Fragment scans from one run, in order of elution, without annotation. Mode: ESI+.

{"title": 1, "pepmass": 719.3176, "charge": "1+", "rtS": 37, "mzs": [144.0671,162.0788,163.1103,216.0914,234.0997,235.1331,240.0892,246.0999,258.1013,276.1125,288.1129,300.1133,318.1243,324.1831,336.1345,342.1238,354.1469,360.1351,378.1471,540.2487,683.3091,701.3182], "intensities": [166,303,999,184,148,216,127,133,270,327,144,290,555,179,409,161,225,268,326,181,228,182]}

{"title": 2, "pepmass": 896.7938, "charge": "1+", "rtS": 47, "mzs": [196.8782,212.8514,586.6842,588.6785,604.6547,610.6920,628.7013,630.7123,634.7084,646.6813,650.6860,652.6876,668.6642,706.6009,714.6699,718.6772,736.6483,739.6182,746.5927,762.5750,786.5858,804.6086], "intensities": [126,117,153,218,199,129,198,153,168,227,560,626,999,163,122,126,429,121,128,137,495,564]}

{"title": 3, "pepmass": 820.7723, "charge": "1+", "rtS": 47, "mzs": [212.8524,418.8241,434.7991,452.8072,470.7953,486.7689,502.7446,508.7508,510.7873,524.7251,526.7613,542.7363,548.7429,554.7614,570.7651,576.7387,592.7128,622.7515,638.7391,644.7211,660.6985,686.6467], "intensities": [164,155,206,111,231,886,374,553,242,370,999,449,111,217,157,798,707,115,178,311,761,125]}

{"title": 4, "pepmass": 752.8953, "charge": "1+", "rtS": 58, "mzs": [102.0705,113.9186,255.8288,340.8234,353.8769,358.8348,371.8898,424.8462,433.8466,450.8245,451.8535,685.1212], "intensities": [54,65,82,451,170,365,165,154,999,184,128,95]}

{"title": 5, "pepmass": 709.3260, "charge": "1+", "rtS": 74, "mzs": [86.0977,110.0729,183.1525,211.1479,217.1124,228.1386,229.0981,235.0938,235.1234,248.0923,302.2037,312.1875,325.1935,330.1498,330.1990,345.1107,362.1367,444.2434,475.2247,555.2534,572.2789,691.3300], "intensities": [52,208,186,71,61,40,39,46,847,68,113,59,81,51,999,74,50,42,62,51,146,279]}

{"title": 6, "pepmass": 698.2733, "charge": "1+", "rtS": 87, "mzs": [87.0570,127.0893,155.0849,167.0491,183.0806,184.0759,212.0715,229.0988,270.1154,288.0694,288.0865,288.1263,297.1271,348.1387,366.1500,368.1180,383.1778,394.1459,402.1716,411.1733,548.2239,681.2643], "intensities": [28,34,174,34,45,45,29,40,148,32,79,999,77,115,175,90,81,110,29,183,89,54]}

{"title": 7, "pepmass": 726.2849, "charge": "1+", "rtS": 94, "mzs": [127.0882,189.0897,209.0950,219.0783,226.1218,227.1060,237.0904,245.1180,263.1080,281.1182,286.1452,328.1542,350.1431,359.1570,366.1165,374.1416,384.1300,392.1551,410.1425,428.1590,446.1685,594.2524], "intensities": [99,132,63,85,83,86,95,999,133,130,346,67,88,96,96,111,88,188,112,232,62,103]}

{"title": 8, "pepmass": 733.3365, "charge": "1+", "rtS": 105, "mzs": [84.0455,101.0724,129.0678,169.1363,197.1317,201.1271,235.0966,280.1714,285.1255,298.1820,303.1366,323.1407,325.1903,400.1911,413.2121,431.2222,471.2642,481.2477,499.2599,559.2833,582.2957,600.3079], "intensities": [316,390,63,620,320,70,256,56,77,139,53,35,31,69,108,999,37,38,142,54,33,41]}

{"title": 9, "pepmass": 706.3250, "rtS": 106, "mzs": [171.1158,181.1003,183.0798,185.0955,199.1112,201.0904,203.1063,231.1019,264.1394,282.1507,300.1615,320.1517,385.1799,411.1951,429.2073,452.2238,470.2337,482.2346,500.2434,518.2558,581.2717,599.2798], "intensities": [238,281,87,159,274,145,170,331,182,438,117,184,86,132,214,79,129,78,116,999,83,91]}

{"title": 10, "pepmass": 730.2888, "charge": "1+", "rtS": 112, "mzs": [102.0571,141.1054,142.1088,169.1010,170.1043,221.0821,227.1083,228.1115,228.1397,238.1243,256.1355,257.1386,371.1661,372.1691,389.1776,390.1802,396.1699,422.1864,439.1942,440.1969,511.2356,598.2704], "intensities": [246,613,190,539,197,190,380,204,137,131,409,263,263,253,962,999,125,121,330,566,344,128]}

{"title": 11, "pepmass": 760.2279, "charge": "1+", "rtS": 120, "mzs": [120.0815,130.0507,177.0342,199.0729,211.0228,231.0456,235.0228,259.1100,265.0333,277.1216,288.0680,346.1441,355.0775,409.0899,453.1494,484.1196,487.1362,556.1595,631.1918,685.2014,742.2213,760.2340], "intensities": [687,197,380,306,175,999,254,256,226,139,203,225,738,185,113,186,168,136,771,151,111,173]}

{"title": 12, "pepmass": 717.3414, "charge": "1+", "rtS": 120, "mzs": [84.0451,84.0819,86.0610,86.0973,129.1041,171.0783,180.1163,189.0891,195.1162,213.1256,226.1222,244.1323,286.1457,300.1248,375.1738,410.2114,428.2220,446.2328,451.2355,487.2593,699.3467,717.3510], "intensities": [67,836,59,65,999,56,152,76,101,47,56,68,135,89,54,67,97,235,45,96,102,361]}

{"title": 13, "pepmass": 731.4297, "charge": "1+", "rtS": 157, "mzs": [84.0818,129.1040,157.0995,185.1315,187.1470,194.1318,211.1479,228.1746,230.1537,256.1700,285.1977,384.2683,423.2790,449.2954,467.3065,476.2800,485.3172,580.3920,598.4033], "intensities": [246,999,29,20,50,41,28,103,28,27,22,106,22,71,60,100,181,69,121]}

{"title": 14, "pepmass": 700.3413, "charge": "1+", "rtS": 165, "mzs": [86.0976,110.0729,116.0724,150.0573,214.1014,232.1124,241.1129,252.0813,259.1237,266.1299,269.1083,270.0925,287.1197,299.1775,304.1465,398.1541,415.1811,436.2390,472.2031,551.3047,557.2939,585.2899], "intensities": [147,421,133,129,999,531,238,123,707,174,120,486,260,201,234,161,407,210,126,198,183,377]}

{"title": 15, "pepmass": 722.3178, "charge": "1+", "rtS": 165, "mzs": [84.0461,86.0618,98.0621,195.1172,203.1228,216.1032,217.0871,226.1242,234.1145,267.1229,295.1187,305.1694,314.1430,323.1797,328.1738,331.1694,341.1906,392.1746,410.2144,428.1236,428.1541,428.2254], "intensities": [23,26,31,33,37,57,43,120,32,66,47,22,24,85,72,219,35,64,30,35,60,999]}

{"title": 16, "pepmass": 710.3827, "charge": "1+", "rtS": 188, "mzs": [86.0612,86.0976,115.0880,127.0885,136.0778,141.1044,155.0839,159.1153,183.1524,187.0743,187.1108,226.1228,235.1484,286.1451,286.1818,332.1677,343.2038,355.1678,425.2218,454.2382,518.2343,568.3196], "intensities": [425,441,237,764,999,286,577,412,363,263,340,402,278,753,427,321,298,588,521,414,300,338]}

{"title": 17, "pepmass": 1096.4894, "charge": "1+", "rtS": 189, "mzs": [226.0818,229.1541,240.0970,241.0814,243.1083,258.1078,337.1137,339.2021,351.1291,354.1399,369.1399,386.1670,465.1722,466.1556,483.1825,500.2085,594.2136,611.2407,723.2558,740.2822,851.3133,868.3400], "intensities": [174,281,150,314,282,191,207,222,174,148,418,157,140,185,447,278,225,937,341,999,196,184]}

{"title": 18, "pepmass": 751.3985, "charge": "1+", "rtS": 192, "mzs": [86.0596,86.0960,120.0803,127.0861,141.1019,155.0810,169.1331,171.0759,189.0868,197.1277,226.1177,228.0978,245.1131,254.1496,294.1811,297.1920,330.1656,342.1658,422.2395,427.2187,498.2542,751.3955], "intensities": [42,36,36,89,41,88,124,71,38,76,36,37,50,45,58,38,164,41,58,999,51,139]}

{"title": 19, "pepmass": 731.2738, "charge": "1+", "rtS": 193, "mzs": [84.0819,86.0612,86.0975,120.0825,127.0886,129.1040,147.0610,149.0767,171.0792,181.0492,226.1227,231.0475,250.0727,259.1131,268.0832,325.1062,379.1186,391.1179,454.1505,526.1887,601.2230,713.2755], "intensities": [82,124,164,432,117,78,350,139,88,129,92,138,76,131,80,827,116,83,92,136,999,83]}

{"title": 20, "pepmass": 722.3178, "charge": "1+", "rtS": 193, "mzs": [86.0982,127.0894,155.0851,183.1537,211.1495,226.1244,268.1726,286.1837,309.1640,323.1799,331.1697,343.2067,352.2073,366.1867,380.2035,409.2310,428.2257,437.2260,511.3009,534.2806,619.3737,647.3685], "intensities": [76,196,161,244,106,218,84,412,273,91,184,250,193,140,229,222,999,430,153,118,71,155]}

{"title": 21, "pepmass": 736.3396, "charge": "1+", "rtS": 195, "mzs": [86.0612,86.0975,120.0825,127.0884,169.1362,171.0793,187.0779,197.1318,214.0901,227.1067,250.1122,311.1448,326.1772,329.1559,339.1401,375.1635,410.2152,438.2111,539.2606,567.2562,585.2666,682.3212], "intensities": [248,155,115,199,204,154,110,107,339,224,297,999,173,207,483,180,144,443,121,563,111,613]}

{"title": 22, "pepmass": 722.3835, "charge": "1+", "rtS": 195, "mzs": [127.0886,155.0841,183.1525,195.1163,203.1215,216.1020,217.0859,226.1228,234.1131,267.1214,286.1820,295.1169,309.1618,323.1777,328.1721,331.1676,343.2044,392.1720,409.2281,428.1532,428.2227,437.2235], "intensities": [51,40,55,35,40,52,40,135,35,66,80,36,45,77,82,197,48,61,40,41,999,82]}

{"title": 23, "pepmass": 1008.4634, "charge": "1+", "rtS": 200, "mzs": [101.0704,183.1488,199.1073,211.1435,212.1030,222.0868,227.1023,240.0976,245.0766,257.1243,282.1814,342.1290,351.1298,360.1399,368.1563,437.2398,439.1942,536.2460,570.2776,621.3349,641.3149,649.3304], "intensities": [61,203,143,42,41,47,254,238,82,36,35,39,60,815,999,111,831,262,479,100,75,246]}

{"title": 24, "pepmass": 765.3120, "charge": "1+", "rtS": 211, "mzs": [167.0814,178.0498,196.0603,197.0636,213.0871,217.1336,218.1368,245.1132,246.1165,259.0746,260.0775,277.0855,278.0883,436.2551,476.2027,489.2329,490.2360,494.2136,504.1983,521.2054,522.2079,535.3224], "intensities": [60,81,168,63,77,506,289,999,376,173,86,246,118,65,95,155,331,75,87,84,231,72]}

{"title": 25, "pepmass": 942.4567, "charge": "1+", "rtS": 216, "mzs": [120.0804,127.0862,155.0811,183.1485,245.1128,284.1409,302.1500,392.1826,546.2545,942.4656], "intensities": [58,141,94,25,999,23,57,71,495,36]}

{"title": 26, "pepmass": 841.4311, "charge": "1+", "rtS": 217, "mzs": [159.0762,183.1490,199.1075,211.1440,215.1388,245.1131,268.1657,284.1243,286.1395,294.1815,312.1918,346.1604,383.1923,387.1884,496.2753,498.2542,538.2856,556.2961,569.3285,579.3116,597.3222,841.4249], "intensities": [84,686,69,445,129,948,81,57,65,251,861,475,83,77,126,128,90,999,86,121,772,138]}

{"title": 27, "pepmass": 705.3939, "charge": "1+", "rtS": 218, "mzs": [86.0976,110.0729,178.1368,183.1523,211.1478,223.1594,245.0731,245.0863,245.1177,251.1225,251.1548,358.2036,433.3013,455.2590,461.2962,568.3453], "intensities": [24,252,63,77,42,327,30,51,999,20,374,30,22,251,130,23]}

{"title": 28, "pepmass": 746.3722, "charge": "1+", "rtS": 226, "mzs": [84.0817,86.0611,86.0975,120.0825,127.0885,129.1043,199.1110,200.1140,217.0860,217.1375,218.1408,227.1065,228.1097,245.1326,246.1355,268.1706,332.1513,333.1545,416.2452,480.2274,576.2776,577.2806], "intensities": [58,89,92,97,68,60,267,72,98,281,144,403,148,127,65,60,999,616,62,71,143,424]}

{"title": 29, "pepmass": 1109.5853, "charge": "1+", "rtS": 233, "mzs": [183.1491,200.1393,211.1440,245.1133,251.1497,294.1819,308.1973,312.1922,391.2349,409.2455,519.2916,537.3022,576.3488,610.3558,620.3400,636.3715,638.3503,764.4291,864.4433,865.4728,882.4545,1109.5784], "intensities": [100,113,95,123,45,50,185,72,110,137,45,123,105,57,136,49,244,77,103,264,999,390]}

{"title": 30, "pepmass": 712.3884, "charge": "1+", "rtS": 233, "mzs": [86.0976,116.0723,159.0791,183.1523,187.0744,199.1111,211.1477,215.1429,217.1222,241.1226,268.1707,284.1296,286.1454,294.1870,312.1978,383.2002,409.2529,427.2635,496.2861,498.2653,579.3248,597.3360], "intensities": [59,178,112,757,70,67,464,147,655,53,86,51,59,190,999,82,135,979,127,76,65,372]}

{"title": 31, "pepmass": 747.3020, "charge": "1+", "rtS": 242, "mzs": [167.0844,195.0797,217.1009,217.1114,217.1374,218.1407,245.0726,245.0864,245.1178,246.1210,259.0795,260.0824,328.1391,329.1416,356.1340,357.1372,475.2096,476.2126,489.2437,490.2466,503.2052,504.2083], "intensities": [55,75,28,43,803,453,35,34,999,382,192,100,37,28,74,61,92,202,54,124,57,128]}

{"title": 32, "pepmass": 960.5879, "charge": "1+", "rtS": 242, "mzs": [99.0916,171.0765,212.1761,237.1709,367.2704,409.2931,427.3032], "intensities": [97,26,31,24,126,384,999]}

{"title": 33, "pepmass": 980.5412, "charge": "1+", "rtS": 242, "mzs": [183.1491,195.1127,200.1392,211.1441,230.1137,308.1974,312.1924,325.1873,391.2351,409.2457,519.2919,537.3027,610.3563,620.3403,636.3716,638.3508,656.3613,735.4022,753.4131,764.4293,865.4763,980.5390], "intensities": [58,43,128,47,56,216,42,46,102,140,43,121,47,117,52,228,56,95,999,75,185,188]}

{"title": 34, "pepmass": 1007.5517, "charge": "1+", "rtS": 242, "mzs": [127.0855,155.0804,169.1324,183.1481,226.1175,254.1486,268.1652,286.1754,343.1960,465.2805,479.2597,493.2759,511.2862,568.3085,647.3496,665.3604,704.3699,722.3818,764.4289,821.4504,932.5173,1007.5491], "intensities": [204,184,114,118,128,74,67,193,134,69,167,140,384,549,78,112,74,155,128,293,145,999]}

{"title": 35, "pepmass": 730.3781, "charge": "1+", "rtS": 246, "mzs": [86.0976,115.0881,120.0825,141.1044,143.1200,169.0999,171.1154,199.1111,201.0904,217.1375,227.1066,245.1179,284.1298,296.1661,316.1572,374.1788,392.1896,458.2853,486.2792,489.2437,516.3023,560.2825], "intensities": [65,46,101,66,93,61,65,105,66,346,229,999,47,50,573,51,58,51,71,317,54,255]}

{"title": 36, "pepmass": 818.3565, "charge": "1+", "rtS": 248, "mzs": [136.0757,197.1285,225.1236,245.1133,340.1503,383.1931,408.1768,411.1877,546.2550,574.2500], "intensities": [126,107,80,999,299,111,37,330,35,49]}

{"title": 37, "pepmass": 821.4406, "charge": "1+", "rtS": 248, "mzs": [171.1125,181.0970,199.1074,226.1186,268.1656,278.1500,296.1605,349.2231,367.2341,377.2187,391.2344,395.2296,403.2189,419.2295,430.2302,482.2601,500.2711,527.2814,599.3181,617.3284,670.3895,698.3856], "intensities": [79,118,73,111,203,999,305,135,126,170,333,95,101,196,91,158,821,657,609,185,91,471]}

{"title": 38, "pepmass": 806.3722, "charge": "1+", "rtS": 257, "mzs": [120.0803,127.0862,129.1018,136.0753,155.0811,171.0755,217.1332,227.1031,233.1280,245.1128,261.1228,284.1231,302.1348,381.1786,390.1813,399.1873,408.1909,505.2434,546.2535,562.2626,643.3013,806.3685], "intensities": [155,108,44,138,154,26,113,30,183,769,154,26,296,28,74,999,63,39,129,39,25,519]}

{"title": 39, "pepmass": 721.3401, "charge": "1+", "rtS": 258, "mzs": [86.0975,120.0824,197.1315,199.1109,225.1270,227.0790,227.1065,229.1224,235.1118,249.1276,267.1386,340.1508,340.1927,358.1685,364.1570,376.1933,437.2108,455.2220,477.2430,489.2065,574.2978,602.2932], "intensities": [55,318,57,602,48,51,999,61,119,42,121,50,303,40,48,46,43,558,41,60,130,197]}

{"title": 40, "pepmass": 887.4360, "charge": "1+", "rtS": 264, "mzs": [167.0815,183.1493,184.1078,195.0762,212.1028,229.1546,245.0764,245.1129,264.1344,281.0765,299.0876,309.1475,325.1858,326.1710,343.1971,394.1606,423.2238,440.2497,527.2433,553.3319,755.3887,887.4440], "intensities": [74,30,105,69,635,999,40,48,30,55,27,57,27,28,47,43,47,994,61,30,70,33]}

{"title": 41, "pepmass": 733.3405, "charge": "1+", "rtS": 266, "mzs": [86.0976,96.0457,114.0568,120.0669,120.0825,183.1159,209.1321,211.1113,227.1430,235.1119,239.0775,239.1069,324.1976,352.1932,364.1564,370.1673,467.1049,467.1407,467.2224,586.2988,614.2941,715.3447], "intensities": [137,28,37,27,111,465,51,165,35,134,43,794,27,217,44,52,27,36,999,137,145,31]}

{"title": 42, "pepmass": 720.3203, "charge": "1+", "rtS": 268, "mzs": [86.0976,88.0405,129.1041,130.0669,141.1046,144.0680,144.0823,159.0943,189.0904,199.0747,201.1272,217.0858,259.1125,276.1395,300.1766,304.1388,314.1042,332.1150,417.2090,445.2020,603.2849,631.2853], "intensities": [329,96,107,53,70,60,62,394,144,589,126,177,413,276,71,83,660,999,190,388,53,179]}

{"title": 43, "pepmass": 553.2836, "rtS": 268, "mzs": [86.0964,98.0600,126.0549,200.1393,228.1344,229.1548,325.1868,326.2072,495.2756,553.2810], "intensities": [54,28,25,143,30,467,34,999,21,110]}

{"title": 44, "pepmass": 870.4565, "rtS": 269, "mzs": [134.0447,141.0658,158.0924,186.0875,197.1287,199.1079,215.1394,227.1029,240.1348,247.1293,271.1772,281.1616,282.1457,299.1722,326.1718,340.1873,398.2410,455.2144,473.2245,572.2934,737.4187,870.4532], "intensities": [31,38,186,163,30,205,25,434,40,59,50,35,42,550,27,155,172,30,999,122,36,56]}

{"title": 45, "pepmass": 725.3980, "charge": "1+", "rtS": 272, "mzs": [110.0730,116.0724,183.1525,211.1480,214.1015,223.1597,232.1126,241.1130,251.1551,252.0816,259.1239,270.0927,287.1198,326.2141,327.1878,354.1996,355.1836,372.2107,382.1949,383.1797,400.2063,610.3473], "intensities": [145,79,262,207,226,99,160,97,132,52,410,171,139,92,60,50,62,609,57,79,999,97]}

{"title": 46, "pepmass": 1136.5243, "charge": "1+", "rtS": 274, "mzs": [155.0811,186.1235,201.1232,256.1291,266.1500,284.1242,300.1558,312.1556,369.2130,397.2088,429.2351,468.2818,496.2764,610.3184,625.3182,709.3867,807.4208,825.4337,838.4285,923.4092,1038.5436,1136.5225], "intensities": [210,93,91,104,57,999,58,126,313,608,63,116,267,166,105,159,64,721,74,837,245,475]}

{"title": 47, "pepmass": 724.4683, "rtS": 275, "mzs": [86.0612,86.0977,89.0610,110.0729,116.0723,133.0881,171.0795,183.1524,211.1480,223.1594,229.1586,245.1186,250.0871,251.1550,268.0978,286.1094,326.2142,381.1850,399.1966,461.2971,576.3639,609.3372], "intensities": [128,357,411,459,327,260,116,779,750,469,127,155,118,999,344,537,437,190,240,227,250,139]}

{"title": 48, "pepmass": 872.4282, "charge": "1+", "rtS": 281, "mzs": [96.9338,127.0868,129.1024,143.0822,171.0764,217.1340,245.1139,532.2550,615.3301,674.3256,675.3126,700.3448,700.4758,745.3598,757.4052,758.3846,772.3295,783.4178,789.1899,789.3563,855.4041,872.4301], "intensities": [18,19,19,20,29,18,43,73,63,35,141,279,20,21,24,72,236,156,19,409,200,999]}

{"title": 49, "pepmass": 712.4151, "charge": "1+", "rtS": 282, "mzs": [86.0977,116.0724,120.0825,141.1045,153.1047,169.1364,180.0798,181.1004,183.1273,197.1321,217.1376,223.1230,229.1591,245.1182,270.1501,292.1825,312.1983,320.1783,397.2329,439.2545,467.2485,599.3430], "intensities": [257,134,163,408,180,285,251,183,379,256,220,261,910,146,299,181,214,361,170,999,176,497]}

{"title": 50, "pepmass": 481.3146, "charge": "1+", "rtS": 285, "mzs": [70.0650,86.0963,87.0997,128.1069,195.1242,196.1079,196.1271,197.1113,213.1349,263.1871,264.1900,308.2088,309.2118,464.3060], "intensities": [22,370,90,47,999,149,601,115,30,26,38,122,222,365]}

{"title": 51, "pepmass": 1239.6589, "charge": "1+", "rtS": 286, "mzs": [227.1032,229.0938,300.1315,413.2160,439.1960,456.2219,467.2274,473.2258,510.2693,538.2643,552.2812,555.2905,569.3073,572.2947,623.3534,651.3483,654.3603,668.3754,750.4164,767.4432,1106.6256,1239.6587], "intensities": [150,215,335,148,144,190,125,182,150,262,138,170,110,142,161,351,99,406,545,999,108,570]}

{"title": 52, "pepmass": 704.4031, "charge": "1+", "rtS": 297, "mzs": [86.0976,104.0544,143.1202,158.1023,191.1060,203.1249,215.1431,231.1205,270.1866,284.2025,286.1819,288.1435,373.2346,383.2736,385.2526,401.2301,415.2456,486.3201,514.3158,563.5151,597.3560,615.3662], "intensities": [608,146,188,109,144,785,134,447,159,225,113,999,513,116,91,443,131,185,317,230,93,95]}

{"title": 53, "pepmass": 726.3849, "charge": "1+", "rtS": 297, "mzs": [86.0982,87.0453,89.0615,103.0411,120.0830,127.0890,133.0884,183.1537,211.1479,229.1601,277.0879,395.2199,441.2227,508.3060,536.2990,554.3124,593.3611,609.3555,611.3388,637.3525,655.3628,682.3743], "intensities": [217,100,181,324,136,92,86,127,89,350,81,184,122,566,98,457,352,248,315,128,999,144]}

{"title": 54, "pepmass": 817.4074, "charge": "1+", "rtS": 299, "mzs": [231.1008,243.1376,285.1490,348.1580,350.2106,375.2423,376.1531,398.2349,447.2293,461.2441,464.2549,488.2602,489.2402,497.3041,560.3130,588.3115,606.3201,702.3929,703.3740,728.4061,800.3912,817.4173], "intensities": [67,46,77,40,43,209,215,59,104,36,159,45,63,40,92,44,39,55,168,410,336,999]}

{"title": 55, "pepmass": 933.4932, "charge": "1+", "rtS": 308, "mzs": [120.0806,185.1649,199.1078,227.1028,229.1187,235.1079,267.1342,340.1873,376.1874,437.2040,439.2556,455.2144,489.1979,495.2446,552.3395,574.2881,602.2827,667.3672,703.3300,721.3397,814.4338,933.4910], "intensities": [152,62,441,889,39,59,80,395,52,50,37,740,59,46,66,155,237,45,80,999,120,136]}

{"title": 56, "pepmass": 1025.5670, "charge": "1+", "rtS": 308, "mzs": [120.0801,217.1329,245.1286,342.1807,343.1837,358.2121,359.2129,427.2704,428.2737,455.2654,456.2682,472.2919,473.2944,555.3315,583.3239,584.3265,654.4037,683.3947,781.4601,782.4625,827.4286,828.4317], "intensities": [132,110,86,194,119,58,56,83,79,157,165,67,79,65,227,342,63,77,107,436,275,999]}

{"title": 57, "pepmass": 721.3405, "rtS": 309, "mzs": [86.0977,120.0826,197.1318,199.1112,217.1376,227.0792,227.1068,229.1225,235.1123,245.1327,249.1283,267.1390,340.1934,358.1675,364.1563,376.1942,455.2226,477.2440,489.2065,574.2994,602.2949,703.3424], "intensities": [129,366,88,635,64,55,999,73,112,55,68,116,299,48,49,48,516,56,48,130,188,55]}

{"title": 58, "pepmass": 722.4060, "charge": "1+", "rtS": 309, "mzs": [86.0977,183.1521,280.1324,308.1285,309.1307,334.2539,335.2564,381.2635,393.2198,394.2216,421.2206,422.2160,437.2827,438.2858,506.3039,507.3074,534.3184,553.3154,620.3947,648.3912,666.3985,688.3873], "intensities": [154,79,111,262,176,91,95,88,104,85,76,82,641,999,133,279,145,162,734,111,211,86]}

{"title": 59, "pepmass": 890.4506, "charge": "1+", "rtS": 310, "mzs": [114.0911,185.1283,195.1128,199.1077,213.1233,217.1336,221.1286,227.1027,229.1183,239.1393,245.1287,249.1233,310.1759,326.1720,344.1816,457.2448,471.2238,491.2499,493.2444,588.3027,758.4049,890.4426], "intensities": [35,63,48,175,91,154,51,323,102,80,84,77,37,38,999,40,47,43,44,480,44,98]}

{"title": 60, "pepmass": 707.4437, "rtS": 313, "mzs": [86.0978,87.0453,89.0610,110.0728,116.0724,120.0826,131.0724,133.0881,147.1040,175.0997,177.1152,186.1270,211.1114,221.1427], "intensities": [39,234,999,20,24,24,47,587,21,32,96,25,22,22]}

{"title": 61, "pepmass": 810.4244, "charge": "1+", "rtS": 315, "mzs": [102.0547,169.0967,185.1644,197.1283,215.1401,225.1234,243.1335,245.1132,326.1711,344.1804,354.1656,421.2462,425.2390,439.2550,453.2346,467.1715,467.2494,497.2397,538.3232,566.3176], "intensities": [99,25,26,283,22,159,35,999,70,58,460,24,31,264,85,22,699,49,57,232]}

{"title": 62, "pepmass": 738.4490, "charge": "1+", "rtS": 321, "mzs": [86.0976,87.0452,89.0609,103.0404,103.0768,117.0564,117.0928,131.0722,133.0880,147.0675,163.0991,175.0996,177.1152,191.0947,207.1264,235.1218], "intensities": [31,185,435,999,30,38,22,52,285,83,24,21,60,27,30,33]}

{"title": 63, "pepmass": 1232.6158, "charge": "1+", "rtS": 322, "mzs": [120.0806,199.1076,212.0666,227.1026,229.0931,283.1042,300.1306,340.1870,368.1933,399.1993,413.2152,455.2136,495.2529,512.2826,574.2878,602.2822,703.3283,721.3391,820.4068,851.4599,1113.5555,1232.6135], "intensities": [70,142,110,293,409,87,627,126,46,47,256,296,67,174,78,141,57,999,196,64,60,224]}

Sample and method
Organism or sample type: Burkholderia
MS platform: Orbitrap ID-X
Sample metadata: extract: XAD resin; medium: M20; method: Orbitrap ID-X LC-MS/MS
Data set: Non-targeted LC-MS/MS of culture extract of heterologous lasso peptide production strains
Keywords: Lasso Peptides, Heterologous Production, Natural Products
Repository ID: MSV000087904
